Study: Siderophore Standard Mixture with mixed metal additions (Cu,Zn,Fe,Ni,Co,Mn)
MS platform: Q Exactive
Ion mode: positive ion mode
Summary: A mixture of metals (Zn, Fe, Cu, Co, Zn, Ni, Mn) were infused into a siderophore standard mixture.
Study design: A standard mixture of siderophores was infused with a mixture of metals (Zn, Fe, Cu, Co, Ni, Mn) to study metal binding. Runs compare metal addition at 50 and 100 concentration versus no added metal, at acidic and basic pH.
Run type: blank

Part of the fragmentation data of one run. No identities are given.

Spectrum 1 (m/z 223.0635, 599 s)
91.0577	7
112.9670	7
140.9616	9
153.0034	19
155.0188	11
158.9724	7
171.0139	74
176.9803	10
179.0554	15
192.9790	3
197.0659	61
199.9968	9
205.1067	12
207.0322	9
209.0107	10
210.9908	4
223.0636	100

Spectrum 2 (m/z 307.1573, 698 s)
197.0114	15
198.9911	9
213.0063	23
214.9859	40
225.0437	9
229.0015	100
230.9809	13
232.9963	15
239.0582	12
241.0375	14
247.0121	18
248.9918	10
255.0534	23
257.0332	29
267.0901	10
275.0435	5
283.0851	8
307.1575	43

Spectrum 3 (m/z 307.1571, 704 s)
197.0114	13
198.9906	9
213.0064	22
214.9856	40
225.0429	11
229.0014	100
230.9803	13
232.9964	15
239.0589	15
241.0382	10
247.0123	21
248.9910	8
255.0537	17
257.0327	27
267.0892	8
275.0435	5
283.0845	7
307.1578	39

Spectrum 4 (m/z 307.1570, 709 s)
197.0115	10
198.9911	8
213.0068	22
214.9857	43
225.0432	9
229.0014	100
230.9805	14
232.9966	15
239.0578	13
241.0376	13
247.0120	22
248.9918	8
255.0535	18
257.0325	28
267.0899	7
275.0434	6
283.0843	6
307.1571	41

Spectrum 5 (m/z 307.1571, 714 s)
197.0114	11
198.9909	9
213.0064	20
214.9857	42
225.0432	8
229.0013	100
230.9807	13
232.9964	17
239.0585	14
241.0377	13
247.0119	18
248.9911	9
255.0533	18
257.0325	26
267.0894	7
275.0431	4
283.0834	5
307.1571	39

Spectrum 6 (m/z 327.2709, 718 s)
77.0059	25
95.0164	100
118.0324	4
327.2712	38

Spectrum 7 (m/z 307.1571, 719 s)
197.0114	12
198.9908	10
213.0067	22
214.9858	43
225.0430	10
229.0015	100
230.9808	11
232.9963	15
239.0587	16
241.0378	13
247.0121	21
248.9910	10
255.0533	19
257.0326	29
267.0901	8
275.0434	5
283.0847	8
307.1576	43

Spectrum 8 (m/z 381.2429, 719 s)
94.1156	1
101.1242	1
113.0169	3
115.0750	1
129.0480	14
131.0270	3
145.0428	18
310.8458	1
310.9215	2
310.9513	2
347.2894	3
363.2331	4
363.3200	6
365.3001	3
381.2440	100

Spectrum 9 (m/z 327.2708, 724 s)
77.0060	25
81.0703	4
95.0164	100
118.0321	5
327.2715	35

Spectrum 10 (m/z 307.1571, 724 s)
197.0116	12
198.9913	8
213.0065	21
214.9857	42
225.0430	10
229.0014	100
230.9810	15
232.9961	14
239.0582	14
241.0379	11
247.0120	21
248.9914	8
255.0534	22
257.0326	28
267.0900	7
275.0429	6
283.0844	8
307.1573	40

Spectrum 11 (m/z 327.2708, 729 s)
77.0059	26
95.0164	100
118.0321	6
327.2712	41

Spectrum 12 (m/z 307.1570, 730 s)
197.0115	11
198.9909	10
213.0065	24
214.9857	42
225.0427	11
229.0014	100
230.9808	12
232.9965	15
239.0583	14
241.0376	13
247.0120	20
248.9909	8
255.0533	20
257.0325	30
267.0896	7
275.0435	5
283.0843	8
307.1573	39

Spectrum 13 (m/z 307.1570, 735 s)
197.0117	11
198.9910	10
213.0065	25
214.9857	41
225.0428	11
229.0014	100
230.9810	12
232.9962	16
239.0584	15
241.0379	12
247.0121	21
248.9914	8
255.0535	19
257.0326	32
267.0900	7
275.0432	5
283.0854	7
307.1574	42

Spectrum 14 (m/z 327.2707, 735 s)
77.0060	26
95.0164	100
118.0321	6
327.2726	36

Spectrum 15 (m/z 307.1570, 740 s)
197.0117	12
198.9910	8
213.0065	22
214.9857	43
225.0428	10
229.0014	100
230.9810	13
232.9964	15
239.0584	14
241.0380	11
247.0118	21
248.9911	8
255.0533	19
257.0325	29
267.0899	7
275.0432	5
283.0850	7
307.1573	38

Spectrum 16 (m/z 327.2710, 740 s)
77.0059	26
95.0163	100
118.0320	6
309.2606	4
327.2710	33

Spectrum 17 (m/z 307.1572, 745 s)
197.0114	12
198.9906	9
213.0065	24
214.9858	44
225.0427	10
229.0014	100
230.9807	13
232.9963	14
239.0586	17
241.0380	12
247.0120	23
248.9915	7
255.0534	22
257.0325	30
267.0897	8
275.0430	6
283.0848	9
307.1573	43

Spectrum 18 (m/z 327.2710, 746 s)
77.0060	26
95.0164	100
97.1016	4
118.0322	6
327.2734	33

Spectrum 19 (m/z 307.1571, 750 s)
197.0115	12
198.9907	9
213.0065	23
214.9857	45
225.0426	12
229.0014	100
230.9809	13
232.9964	15
239.0585	16
241.0376	11
247.0121	22
248.9912	8
255.0533	21
257.0325	29
267.0897	6
275.0434	5
283.0851	7
307.1573	41

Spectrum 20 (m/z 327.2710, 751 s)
77.0059	25
95.0163	100
118.0322	5
327.2733	22

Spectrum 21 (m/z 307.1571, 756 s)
197.0116	12
198.9910	9
213.0065	21
214.9858	40
225.0430	9
229.0015	100
230.9810	12
232.9965	15
239.0585	14
241.0378	11
247.0120	20
248.9912	7
255.0535	19
257.0327	28
267.0899	6
275.0430	4
283.0847	7
307.1575	40

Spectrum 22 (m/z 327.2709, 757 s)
77.0060	27
95.0163	100
118.0322	7
327.2722	37

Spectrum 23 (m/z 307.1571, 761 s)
197.0116	10
198.9915	8
213.0066	26
214.9859	46
225.0430	10
229.0016	100
230.9810	13
232.9963	16
239.0587	18
241.0378	14
247.0120	23
248.9909	10
255.0537	24
257.0329	32
267.0902	8
275.0428	8
283.0847	12
307.1577	45

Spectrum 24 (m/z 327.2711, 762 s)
77.0060	25
95.0164	100
118.0322	6
327.2716	37

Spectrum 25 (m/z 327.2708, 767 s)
77.0060	25
95.0164	100
118.0323	6
327.2715	33

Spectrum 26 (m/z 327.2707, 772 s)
77.0060	28
81.0704	4
95.0163	100
118.0322	6
327.2715	27

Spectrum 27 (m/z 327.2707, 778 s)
77.0060	23
95.0164	100
118.0322	6
327.2711	34

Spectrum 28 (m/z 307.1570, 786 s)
197.0118	11
198.9919	14
213.0068	22
214.9857	49
225.0430	10
229.0016	100
230.9811	16
232.9964	16
239.0586	11
241.0379	11
247.0121	20
248.9919	7
255.0535	26
257.0324	32
267.0897	11
275.0427	6
283.0844	9
307.1571	39

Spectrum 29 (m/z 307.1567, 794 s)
197.0118	11
198.9908	10
213.0068	25
214.9856	45
225.0432	15
229.0013	100
229.0231	8
230.9804	16
232.9962	13
239.0587	15
241.0384	13
247.0126	20
248.9922	7
255.0526	24
257.0328	39
267.0900	9
275.0424	5
307.1566	40

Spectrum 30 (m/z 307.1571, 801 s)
91.9896	4
197.0121	13
198.9916	9
213.0066	25
214.9858	32
225.0424	7
229.0015	100
229.0233	7
230.9815	15
232.9969	13
239.0583	15
241.0380	11
247.0115	19
255.0534	18
257.0331	26
267.0892	5
275.0447	4
307.1577	45

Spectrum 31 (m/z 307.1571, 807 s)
197.0126	11
213.0068	21
214.9857	44
225.0422	12
229.0016	100
229.0234	8
230.9812	14
232.9962	13
239.0588	17
241.0392	16
247.0121	23
248.9916	10
251.9716	5
255.0535	21
257.0324	34
267.0908	11
283.0869	6
307.1574	43

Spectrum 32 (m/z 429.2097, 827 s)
75.9912	5
171.0140	8
204.9605	6
310.9312	10
310.9748	18
311.0078	9
317.0852	29
429.2104	100

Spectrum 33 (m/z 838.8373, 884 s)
90.9772	31
158.9642	45
226.9516	100
362.9266	24
430.9139	19

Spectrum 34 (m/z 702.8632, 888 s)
90.9772	42
158.9643	45
226.9516	100
294.9384	5
311.0040	5
311.0344	5
362.9260	20
430.9159	6
